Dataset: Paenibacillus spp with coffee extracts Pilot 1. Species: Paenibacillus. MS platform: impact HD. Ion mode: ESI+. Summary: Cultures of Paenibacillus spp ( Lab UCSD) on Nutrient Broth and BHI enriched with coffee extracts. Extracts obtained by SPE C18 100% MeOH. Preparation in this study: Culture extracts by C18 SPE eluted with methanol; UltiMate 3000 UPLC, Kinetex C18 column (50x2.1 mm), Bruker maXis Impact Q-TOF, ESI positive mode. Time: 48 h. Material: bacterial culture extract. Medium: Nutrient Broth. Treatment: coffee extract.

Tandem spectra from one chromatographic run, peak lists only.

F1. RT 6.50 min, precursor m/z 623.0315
strong (>30%): 477.9844 540.0041 623.0324
medium (5-30%): 269.9229 289.9315 290.9144 329.9482 331.9439 351.9513 352.9324 353.9442 393.9632 413.9710 415.9665 455.9828 475.9893 541.0073 558.0135
weak (<5%): 125.9652 167.9806 245.9245 267.9283 274.9192 291.9301 292.9063 311.9380 333.9420 371.9573 373.9535 391.9654 395.9590 416.9482 457.9774 478.9772 519.9983 559.0171

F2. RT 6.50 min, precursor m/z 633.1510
strong (>30%): 633.1495
medium (5-30%): 184.8708 355.0589 357.0568
weak (<5%): 200.9344 214.9527 228.9663 266.8828 285.0025 286.9971 329.2313 631.4966

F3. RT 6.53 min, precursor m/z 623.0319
strong (>30%): 477.9849 540.0040 558.0160 623.0316
medium (5-30%): 269.9232 287.9350 289.9316 331.9440 351.9512 393.9632 413.9709 415.9677 455.9811 457.9807 475.9899 541.0069
weak (<5%): 274.9189 290.9152 329.9474 333.9376 352.9407 353.9474 373.9582 493.9977 559.0147 602.0222

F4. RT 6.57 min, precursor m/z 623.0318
strong (>30%): 477.9852 540.0034 558.0149 623.0309
medium (5-30%): 247.9185 269.9212 287.9355 289.9315 290.9179 329.9462 331.9428 351.9508 393.9631 413.9710 415.9650 455.9828 457.9778 475.9898 541.0063 620.4133
weak (<5%): 125.9654 267.9271 333.9394 352.9338 353.9496 373.9592 395.9565 411.9727 493.9997 559.0178

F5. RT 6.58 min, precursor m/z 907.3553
strong (>30%): 907.3554
weak (<5%): 515.1915

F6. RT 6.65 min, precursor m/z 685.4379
strong (>30%): 685.4360
weak (<5%): 163.9846 184.8671 186.9783 194.9809 200.9366 214.9476 228.9666 254.9693 295.1019 519.2568 523.4628 524.4691 545.4524 643.4216 683.4311

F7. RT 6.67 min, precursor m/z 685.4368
strong (>30%): 685.4377
weak (<5%): 104.9644 163.0549 163.9859 184.8703 194.9840 214.9536 228.9692 519.2606 523.4770 683.3506 683.4333

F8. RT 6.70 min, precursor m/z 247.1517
strong (>30%): 124.0611
medium (5-30%): 107.0314 125.0640 148.0631 165.0911
weak (<5%): 83.0301 149.0639

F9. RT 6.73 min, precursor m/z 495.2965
strong (>30%): 495.2955
medium (5-30%): 104.9633 184.8701 413.2588
weak (<5%): 64.9437 175.0145 176.0459 253.0895 414.2725 493.2267

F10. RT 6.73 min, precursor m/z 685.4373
strong (>30%): 685.4373
weak (<5%): 64.9445 104.9640 120.9401 163.9885 172.9589 177.0470 184.8658 194.9834 214.9501 228.9639 308.8692 378.9603 519.2570 523.4684 546.4680

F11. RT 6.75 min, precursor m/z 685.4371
strong (>30%): 685.4360
weak (<5%): 104.9634 163.9864 184.8678 214.9482 228.9659 254.9674 329.2340 519.2582 682.4044

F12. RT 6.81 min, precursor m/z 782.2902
strong (>30%): 782.2910
medium (5-30%): 214.9527 380.2312 435.2782 454.9600 473.9719 532.0229 739.2450 779.5329 779.5703
weak (<5%): 116.1176 409.2579 435.9327 438.2868 455.2941 496.3166 525.3463 532.3649 554.3730 571.0464 583.3920 590.4250 612.4023 647.4367 670.4509 699.4770 700.4857 728.5007 738.7539 757.5256 767.7827 778.8241 778.9908 779.1558 780.1821

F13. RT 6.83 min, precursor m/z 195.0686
strong (>30%): 138.0416
medium (5-30%): 83.0287 110.0435 123.0163 195.0685
weak (<5%): 69.0111 81.0147 97.0111 98.0299 109.0113 111.0447 139.0439 154.0491

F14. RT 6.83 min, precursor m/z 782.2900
strong (>30%): 782.2891
medium (5-30%): 380.2341 473.9758 493.3302 525.3509 532.3527 583.3910 699.4746 778.5792
weak (<5%): 215.1267 228.9681 254.9653 351.2153 435.2776 474.3147 496.3271 554.3713 554.8665 612.4106 641.4342 699.9733 724.2401 728.5045 737.5230 738.9971 757.5192 764.2896 779.1403 779.3273 779.4930 780.3181

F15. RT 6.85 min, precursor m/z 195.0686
strong (>30%): 138.0416
medium (5-30%): 110.0433 123.0164 195.0692
weak (<5%): 83.0292 97.0100 109.0123 111.0285 139.0469

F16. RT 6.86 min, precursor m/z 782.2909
strong (>30%): 782.2878
medium (5-30%): 116.1166 228.9707 415.9300 493.3226
weak (<5%): 186.1013 186.9767 351.2141 371.2345 409.2671 429.2794 435.2789 438.2876 454.9590 467.3040 474.3149 496.3288 496.8281 525.3408 526.3572 532.0350 532.3588 554.3716 583.4055 641.4332 641.9317 728.5054 729.0056 738.5077 778.9836 779.3375 779.4324 779.5029 779.9224 780.1252

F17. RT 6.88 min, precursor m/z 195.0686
strong (>30%): 138.0419
medium (5-30%): 83.0293 109.0119 110.0443 123.0165 195.0680
weak (<5%): 69.0123 82.0210 98.0304 111.0287 139.0459 163.0411 169.1095

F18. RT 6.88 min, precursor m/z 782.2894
strong (>30%): 782.2896
medium (5-30%): 435.2854
weak (<5%): 115.0472 117.0648 157.0808 186.1006 228.9710 409.2622 409.7537 416.2744 473.9758 474.3063 493.3299 496.3244 513.0038 525.3462 554.3662 554.8754 612.4132 621.4174 723.9875 724.2468 728.5046 738.5023 739.0045 753.4924 765.1265 770.9106 779.5078 779.7334 779.9284 780.5372 780.6400

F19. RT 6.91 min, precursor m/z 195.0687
strong (>30%): 138.0417
medium (5-30%): 83.0289 110.0426 123.0171 195.0682
weak (<5%): 70.0318 98.0325 109.0121 111.0256 139.0454

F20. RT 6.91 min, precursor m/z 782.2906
strong (>30%): 782.2911
weak (<5%): 186.1127 240.9526 254.9716 342.2118 379.2271 380.2385 409.2584 415.9336 438.2796 467.2995 467.8293 474.3062 493.3204 496.3286 512.6912 519.2623 525.3487 554.3634 583.3993 612.4077 612.9130 641.4342 670.4578 670.9471 699.4813 728.4964 753.5182 778.7412 779.0318 779.3472 779.5375 779.9089

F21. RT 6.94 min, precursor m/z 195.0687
strong (>30%): 138.0414 195.0676
medium (5-30%): 109.0132 110.0435 123.0167
weak (<5%): 69.0116 70.0314 83.0280 139.0431 154.0533

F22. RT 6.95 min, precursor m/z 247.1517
strong (>30%): 124.0604
medium (5-30%): 107.0321 125.0632 148.0635 165.0912
weak (<5%): 83.0285 149.0697 184.8657

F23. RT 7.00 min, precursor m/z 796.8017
strong (>30%): 782.0393 782.2884 782.5374 782.7897 793.5490 796.7985
medium (5-30%): 473.9766 725.5323 783.0466 783.3049 793.0356 793.3071 793.7947 794.2955 794.5546
weak (<5%): 240.9492 351.8805 409.2646 435.2787 438.2845 554.3722 570.7106 641.4354 728.4990 750.0142 753.2631 757.5148 779.0289 779.5262 779.9171 781.3344 781.9158 785.3477 786.5421 792.9399 794.0517

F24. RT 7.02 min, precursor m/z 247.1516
strong (>30%): 124.0607
medium (5-30%): 107.0320 148.0636
weak (<5%): 83.0325 108.0344 165.0910 166.9862

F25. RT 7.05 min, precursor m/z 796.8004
strong (>30%): 782.2885 782.5398 782.7953 796.8000
medium (5-30%): 583.3870 670.4550 782.0341 783.0415 783.2920 793.0579 793.3001 793.5527 793.7412 794.0487
weak (<5%): 174.9316 184.8705 186.9762 198.9544 214.9526 228.9670 254.9686 371.2354 409.2581 435.2823 467.3002 493.9951 512.9996 525.3458 554.8746 699.9855 725.5337 753.7645 783.5637 793.4320 793.7939 794.1447

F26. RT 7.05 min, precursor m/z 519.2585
strong (>30%): 519.2597
medium (5-30%): 104.9645 123.0903 184.8680
weak (<5%): 134.9781 160.9986 172.9609 176.0449 196.0586 242.8314 252.8627 266.8768 378.3316 444.3757 446.3865 447.4050 517.3630 517.4171 517.4582

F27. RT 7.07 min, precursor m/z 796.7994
strong (>30%): 782.0415 782.2883 782.5414 782.7929 796.8002
medium (5-30%): 435.2729 467.2939 525.3492 584.3969 782.2150 783.0365 783.2975 793.0476 793.3008 793.5425 793.7972 793.9453 794.0451
weak (<5%): 104.9617 228.9669 240.9494 254.9699 409.2661 447.2906 467.8024 532.0275 551.7045 670.4560 735.9008 753.2598 753.3125 781.9202 782.3896 787.5210 793.4355 794.1438

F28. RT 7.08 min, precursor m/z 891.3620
strong (>30%): 891.3590
medium (5-30%): 415.1367
weak (<5%): 158.9397 198.9535 200.9345 214.9487 226.9347 228.9676 240.9498 346.7693 551.3650 587.5455 724.5364 797.7863 844.3204 855.3501 869.3539 888.3435 888.6033 888.8532 889.4568 889.6168

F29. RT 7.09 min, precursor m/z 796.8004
strong (>30%): 782.0393 782.2895 782.5401 782.7906 796.8015
medium (5-30%): 184.8700 409.2596 415.9293 447.2848 467.3073 783.0380 783.2961 793.0444 793.3007 793.5450 793.7955 794.2988 794.5721
weak (<5%): 228.9686 254.9693 409.7627 438.2834 454.9611 493.3197 496.3327 554.3628 570.7230 583.3840 587.5563 603.4012 641.4349 738.7673 781.5431 793.1353 794.0512 794.7304

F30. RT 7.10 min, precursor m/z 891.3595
strong (>30%): 891.3590
weak (<5%): 158.9401 184.8673 226.9385 254.9690 255.1446 266.8799 415.1367 416.1423 499.1966 685.4359 811.3102 812.0483 829.8115 830.3073 844.3166 845.0906 854.5844 854.8419 855.0928 855.8516 869.6045 873.3640 888.3568 888.6026 888.8486

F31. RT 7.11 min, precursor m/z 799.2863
strong (>30%): 782.0402 782.2869 782.5407 782.7916 796.5496 796.8010 797.0475 797.3023 797.5504
medium (5-30%): 783.0436 783.2945
weak (<5%): 214.9523 416.2627 467.2998 496.8333 519.2550 532.3498 554.3679 583.8911 612.4155 738.7570 781.7441 782.4541 782.7039 782.8943 783.5476 786.5436 795.5338 795.7446 796.0419 796.1940 796.2926 796.3167 796.8942 797.1729 797.7344

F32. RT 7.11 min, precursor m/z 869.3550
strong (>30%): 866.5969 869.3568
medium (5-30%): 119.0598 395.2285 473.9736 512.6771 525.3486 532.0134 555.1617 590.0659 633.2141 634.2174 673.2529 699.4675 751.2929 752.2973 782.0425 782.2823 782.5474 796.7939 797.0529 797.3181 822.5697 830.3221 845.5798 854.5967 854.8473 855.0964 855.3516 855.5947 855.8395 866.0936 866.8427 867.0847 867.3442 867.5926

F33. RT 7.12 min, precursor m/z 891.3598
strong (>30%): 891.3588
medium (5-30%): 415.1371
weak (<5%): 184.8698 228.9723 240.9510 254.9685 416.1406 499.2009 782.0466 782.7877 797.0447 844.5873 854.8476 855.3424 887.6406 887.7575 888.1152 888.3663 888.6164 888.8509

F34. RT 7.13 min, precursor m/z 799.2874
strong (>30%): 782.0394 782.2902 782.5391 782.7939 796.5482 796.7975 797.0497 797.3008 797.5516
medium (5-30%): 783.0406 783.2968
weak (<5%): 331.1968 438.7839 455.3004 473.9791 493.6624 493.9911 513.0082 554.3646 570.7057 583.8915 670.4610 699.9762 724.7568 781.9359 782.7263 783.5412 786.2838 795.5088 796.0434 796.1022 796.2934 796.9357 797.6802

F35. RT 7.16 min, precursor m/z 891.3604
strong (>30%): 891.3597
medium (5-30%): 415.1371
weak (<5%): 158.9408 176.0449 184.8694 214.9499 226.9364 228.9718 240.9484 416.1414 417.1368 493.6542 499.1992 520.2614 587.5732 641.4373 782.2911 782.5438 811.3236 830.3181 844.3410 844.6043 854.8225 855.1008 855.5833 859.3409 877.3466 888.0987 888.3442 888.5966 888.8498 889.1111

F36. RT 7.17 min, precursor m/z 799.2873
strong (>30%): 782.0402 782.2900 782.5410 782.7903 796.5486 796.8021 797.0500 797.3008 797.5527
medium (5-30%): 783.0401 783.2956
weak (<5%): 214.9490 435.2672 454.9629 467.1013 474.3140 541.1199 554.3707 671.4607 737.5035 738.5018 781.9414 782.1254 782.8978 783.1230 783.5479 783.7986 784.9482 795.5535 796.0418 796.2934 796.4348 797.1398

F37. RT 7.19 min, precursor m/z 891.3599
strong (>30%): 891.3594
medium (5-30%): 240.9489 415.1340 587.5462 845.0950 854.5921 855.3432 869.6023 888.6071 889.1133
weak (<5%): 90.9510 158.9440 226.9296 228.9648 254.9719 738.5489 796.8113 808.0484 811.3074 844.5862 854.8262 855.0956 855.8275 888.0950 888.3608 888.8529

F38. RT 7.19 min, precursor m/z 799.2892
strong (>30%): 782.0387 782.2923 782.5398 782.7921 796.5504 796.8011 797.0529 797.3024 797.5511
medium (5-30%): 359.0481 467.0947 783.0431 783.2982
weak (<5%): 228.9707 254.9685 438.2810 496.3268 532.0190 532.3538 541.1155 554.3688 554.8755 583.3893 641.4437 670.4557 729.0076 739.2596 750.0291 753.2631 783.1373 786.5324 796.0432 796.2984 796.6693 797.1951 797.4099

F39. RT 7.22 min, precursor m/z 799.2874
strong (>30%): 782.0419 782.2881 782.5436 782.7903 796.5513 796.8022 797.0505 797.3027 797.5563
medium (5-30%): 541.1164 783.0443 783.2892 796.2980
weak (<5%): 214.9498 240.9542 415.9302 467.0961 467.3073 474.3157 493.6545 496.3282 554.3735 554.8711 612.9089 641.4500 641.9421 738.5435 739.0036 781.7587 782.1430 782.7034 795.5240 796.0494 796.3630 796.9824 797.1704

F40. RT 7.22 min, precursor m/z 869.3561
strong (>30%): 855.0942 866.0961 866.5960 869.3542
medium (5-30%): 254.9681 409.2565 474.3100 724.7554 757.5287 782.0323 782.2868 782.5347 782.7935 796.8015 797.0555 808.3221 811.0695 811.3215 822.8175 827.3752 829.8262 833.0803 833.8299 854.5883 854.8454 855.3440 855.5985 855.8328 858.8326 865.3645 865.8525 866.3394 866.8452 867.0923 867.3557 867.5852
